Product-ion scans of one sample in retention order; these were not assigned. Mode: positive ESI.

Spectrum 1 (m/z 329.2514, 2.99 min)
strong (>30%): 329.2510
medium (5-30%): 116.0677 158.0919 175.1160 312.2223
weak (<5%): 86.0936 95.0832 97.0779 112.0842 114.1010 115.0836 130.0909 190.0590 208.0667 224.1945 236.0579 266.2233 270.2047 271.1980 273.1327 281.0941 303.1409

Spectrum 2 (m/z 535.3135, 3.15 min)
strong (>30%): 180.1011 265.1915 293.1863
medium (5-30%): 182.1172 194.1176 196.1698 237.1957 294.1891 321.1828 418.2344 535.3146
weak (<5%): 126.0525 181.1070 183.1199 195.1196 266.1949 322.1837

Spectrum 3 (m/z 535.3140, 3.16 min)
strong (>30%): 180.1016 265.1926 293.1879
medium (5-30%): 181.1049 182.1184 194.1186 196.1709 237.2008 266.1913 281.1145 294.1885 321.1807 322.1811 418.2342 535.3159

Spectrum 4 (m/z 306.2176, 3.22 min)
strong (>30%): 306.2187
medium (5-30%): 118.0639 120.0823 130.0513 131.0838 136.0757 137.0695 137.0988 153.1419 165.1359 188.0676 188.0988 189.0718 250.1601 278.2245 279.2224
weak (<5%): 110.0746 139.8923 158.0953 159.0918 177.0442 278.1393

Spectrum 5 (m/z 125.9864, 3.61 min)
strong (>30%): 84.9586
medium (5-30%): 81.0295 108.0463 125.9872

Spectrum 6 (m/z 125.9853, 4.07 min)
strong (>30%): 84.9598
medium (5-30%): 84.9834 97.0205

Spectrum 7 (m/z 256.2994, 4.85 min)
strong (>30%): 256.3015
medium (5-30%): 85.1009 95.0500 113.1290 136.0109 142.9993 158.1199 175.0078 181.0967 189.0053 191.0929 194.0870 195.1362 202.1221 211.1357 225.1097 244.8587 253.0505 253.9550
weak (<5%): 159.1383 214.9120

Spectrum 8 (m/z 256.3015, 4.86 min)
strong (>30%): 256.3016
medium (5-30%): 85.1078 128.1146 150.1384 155.0428 209.1281 220.0947 223.0352 225.0117 229.0296 233.0895
weak (<5%): 99.1122 128.0824

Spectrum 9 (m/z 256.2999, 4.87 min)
strong (>30%): 256.3017
medium (5-30%): 85.0973 97.1048 195.1340 198.1352 210.0105 210.1068 211.1459 221.1788 234.9628
weak (<5%): 124.9833 173.9736 183.1447

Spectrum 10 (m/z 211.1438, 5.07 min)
strong (>30%): 211.1454
medium (5-30%): 86.0969 98.0538 154.0772 183.1471
weak (<5%): 98.0976 120.0750 125.0510 126.0491 136.0735 138.1244 183.0515 195.0777 197.1298 205.0213 209.1255

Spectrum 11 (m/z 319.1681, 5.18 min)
strong (>30%): 319.1677
medium (5-30%): 86.1012 99.0820 116.9754 178.0991 202.9888 209.1295 223.0342 249.1300 253.0910 266.9394 271.0860 284.0422 289.1010 292.9102 301.0932 303.0258 307.1950 317.1148
weak (<5%): 179.9684 193.0260 259.0533

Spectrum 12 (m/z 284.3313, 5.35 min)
strong (>30%): 284.3298
medium (5-30%): 81.0171 141.1620 145.0576 160.9941 161.1377 169.0765 183.2029 227.1324 233.0581 241.2620 256.1177 261.8723 261.8961 264.0636 271.0909
weak (<5%): 217.1296

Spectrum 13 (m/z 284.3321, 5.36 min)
strong (>30%): 284.3295
medium (5-30%): 81.0718 93.0702 169.1588 174.8735 177.1612 222.2765 227.1230 243.1311 256.1224 272.0750

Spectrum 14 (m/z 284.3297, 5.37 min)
strong (>30%): 284.3313
medium (5-30%): 80.9509 93.0683 97.1020 101.0587 109.1011 146.9966 155.0326 172.0284 183.1496 197.1292 212.1459 213.1429 219.0102 222.1667 248.2025 250.9285 265.0889 267.0702 267.1039 274.9295 279.0222

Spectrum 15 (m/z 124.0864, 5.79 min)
strong (>30%): 124.0884
medium (5-30%): 79.0514 83.0569 84.9583 108.0364 112.0389

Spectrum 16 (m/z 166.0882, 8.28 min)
strong (>30%): 120.0796 124.0879
medium (5-30%): 83.0603 103.0564 107.0514 119.0731 121.0838 123.0487 125.0776 137.0593 144.1014 148.0515 148.9514 149.0192 149.0974
weak (<5%): 111.0534

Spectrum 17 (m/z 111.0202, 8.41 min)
strong (>30%): 78.9991 88.0043 97.0105 98.0011
medium (5-30%): 83.9964 92.9384 93.9996 94.1216 95.9174 100.0146 106.0170

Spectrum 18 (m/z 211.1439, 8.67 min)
strong (>30%): 211.1462
medium (5-30%): 86.0941 87.1014 98.0579 112.0265 114.0897 138.1286 140.1382 147.1372 151.0843 152.0651 154.0716 159.9042 169.1361 185.1135
weak (<5%): 151.1491 168.1343

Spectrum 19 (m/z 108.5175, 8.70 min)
strong (>30%): 88.0067 95.5083 108.5146

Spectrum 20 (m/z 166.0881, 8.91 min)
strong (>30%): 120.0798
medium (5-30%): 103.0511 121.0800 124.0883 125.0861 148.0863 150.0687
weak (<5%): 123.0944 125.1068 131.0474 135.0920 139.1216 157.8890

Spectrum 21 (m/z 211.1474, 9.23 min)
strong (>30%): 211.1467
medium (5-30%): 76.0404 86.0621 86.0902 87.1114 91.0218 93.0717 98.0624 137.0965 137.1313 138.1284 154.0754 155.0846 167.1220 168.1507
weak (<5%): 85.0733 109.0683 123.1215 183.1579

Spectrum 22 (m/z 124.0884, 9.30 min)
strong (>30%): 124.0880
weak (<5%): 106.0743 120.9673

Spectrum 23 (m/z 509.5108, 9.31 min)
strong (>30%): 254.2513 271.2795 282.2833 299.3096 509.5111
medium (5-30%): 253.2697 255.2546 272.2809 281.2998 283.2865 300.3163 310.3198 327.3498
weak (<5%): 226.2209 243.2459

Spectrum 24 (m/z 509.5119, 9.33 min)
strong (>30%): 226.2206 254.2514 271.2777 282.2850 299.3081 509.5140
medium (5-30%): 225.2346 253.2703 255.2522 272.2809 281.3002 283.2853 300.3188 310.3140 311.3133 327.3425 507.3329
weak (<5%): 80.9490 81.0694 309.3269 318.8098

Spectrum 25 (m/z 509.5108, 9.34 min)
strong (>30%): 254.2503 271.2763 282.2823 299.3112 509.5099
medium (5-30%): 175.0080 190.8966 225.2354 226.2212 243.2454 253.2651 254.2864 255.2523 281.2970 283.2922 309.3284 310.3130 327.3421 421.3488 507.2238 507.3038 507.3367

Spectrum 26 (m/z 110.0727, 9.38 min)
strong (>30%): 88.0068 110.0715
medium (5-30%): 82.9983 84.0002 89.0035 97.0046 98.0101 106.0162
weak (<5%): 97.8924

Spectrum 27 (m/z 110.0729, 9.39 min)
strong (>30%): 110.0711
medium (5-30%): 78.9889 79.0033 79.9944 88.0081 97.0101 98.0009 100.0157

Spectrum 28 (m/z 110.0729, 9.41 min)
strong (>30%): 88.0027 110.0725
medium (5-30%): 78.9980 79.9961 84.9964 89.0024 90.8627 98.0024 106.0177

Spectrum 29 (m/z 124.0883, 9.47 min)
strong (>30%): 124.0883
weak (<5%): 82.0648 83.0586 84.0536 96.0833

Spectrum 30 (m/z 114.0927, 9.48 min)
strong (>30%): 114.0936
medium (5-30%): 81.9965 83.0580 90.0019 92.9480

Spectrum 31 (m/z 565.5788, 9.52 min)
strong (>30%): 281.2993 282.2847 299.3117 310.3160 327.3368 565.5752
medium (5-30%): 283.2794 284.2910 300.3121 309.3310 311.3187 328.3472

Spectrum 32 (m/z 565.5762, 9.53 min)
strong (>30%): 282.2838 299.3115 310.3163 327.3412 565.5747
medium (5-30%): 281.2969 283.2885 300.3129 309.3327 311.3181 328.3477
weak (<5%): 547.5653

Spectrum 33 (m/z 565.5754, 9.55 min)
strong (>30%): 282.2841 299.3107 309.3315 310.3158 327.3420 565.5756
medium (5-30%): 281.2990 283.2871 300.3143 311.3190 328.3476

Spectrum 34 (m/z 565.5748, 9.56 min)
strong (>30%): 282.2839 299.3109 310.3156 327.3414 565.5750
medium (5-30%): 281.2997 283.2873 300.3123 309.3319 311.3195 328.3438

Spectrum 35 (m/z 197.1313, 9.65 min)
strong (>30%): 197.1329
medium (5-30%): 124.1121 137.0866 154.0702 155.0574 155.1065
weak (<5%): 138.0901

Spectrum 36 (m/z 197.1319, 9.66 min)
strong (>30%): 197.1323
medium (5-30%): 95.0880 98.0606 120.0660 123.1135 137.0928 141.1388 142.0741 150.9554 151.1188 154.0762 154.1185 162.0954 164.0822 169.1324 184.9822

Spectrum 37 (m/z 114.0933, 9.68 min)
strong (>30%): 114.0925
medium (5-30%): 90.0006 98.0082 99.9965

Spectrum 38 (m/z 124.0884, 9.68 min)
strong (>30%): 124.0881
weak (<5%): 78.0332 97.0739 107.0626

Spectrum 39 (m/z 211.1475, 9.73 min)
strong (>30%): 211.1483
medium (5-30%): 83.0907 86.0964 114.0948 120.0855 138.1282 170.1877 173.1018
weak (<5%): 111.1175 183.1492

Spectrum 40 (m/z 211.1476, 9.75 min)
strong (>30%): 211.1460
medium (5-30%): 83.0892 86.0957 87.1003 97.1038 98.0594 110.1091 139.0536 150.9831 151.1163 156.0569 167.0543 169.0800 169.1237 169.1581 183.1465

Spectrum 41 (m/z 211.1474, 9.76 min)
strong (>30%): 211.1469
medium (5-30%): 83.0777 98.0592 124.0514 131.0440 138.1309 149.1283 152.1446 154.0806 170.1935 175.1127 183.1527

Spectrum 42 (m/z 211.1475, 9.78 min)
strong (>30%): 211.1484
medium (5-30%): 86.0982 96.0848 98.0575 114.0924 148.1233 150.1314 165.1393 168.1734 172.1156 192.1101 195.0838

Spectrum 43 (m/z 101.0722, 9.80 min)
strong (>30%): 101.0716
medium (5-30%): 98.0073

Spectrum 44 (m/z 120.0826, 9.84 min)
strong (>30%): 120.0824
medium (5-30%): 80.9953 91.0512

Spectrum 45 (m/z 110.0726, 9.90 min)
strong (>30%): 110.0731
medium (5-30%): 83.0636 88.0047 93.0536 97.0109

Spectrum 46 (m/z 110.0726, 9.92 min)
strong (>30%): 110.0732
weak (<5%): 82.0664 93.0009 97.0092

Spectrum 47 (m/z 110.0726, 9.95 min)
strong (>30%): 110.0731
medium (5-30%): 88.0052
weak (<5%): 100.0160 106.0144

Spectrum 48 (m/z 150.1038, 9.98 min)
strong (>30%): 150.1048
medium (5-30%): 80.9467 81.0751 82.0637 83.0638 109.0780 110.0586 110.0861 111.0675 123.0765 124.0878 133.0729 134.0722 137.0984
weak (<5%): 108.0833

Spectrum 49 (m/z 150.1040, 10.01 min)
strong (>30%): 150.1045
medium (5-30%): 83.0625 92.0410 107.0627 108.0745 109.0351 109.0640 110.0686 110.0900 111.0780 116.0496 117.0609 118.0650 122.0746 124.0871 124.9695 132.0533 135.0656 135.0999 136.0998

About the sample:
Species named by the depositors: Homo sapiens
Acquired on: maXis
Preparation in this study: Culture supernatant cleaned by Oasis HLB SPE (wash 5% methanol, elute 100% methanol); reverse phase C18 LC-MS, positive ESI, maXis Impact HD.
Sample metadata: strain: Bifidobacterium longum subsp. longum 2-2B; medium: tryptic soy broth; method: C18 reverse phase, positive ESI, maXis Impact HD; extract: SPE, 100% methanol elution; setting: anaerobic; material: culture supernatant
Dataset: HMP cultures full set
Keywords: bacteria, cultures, gut
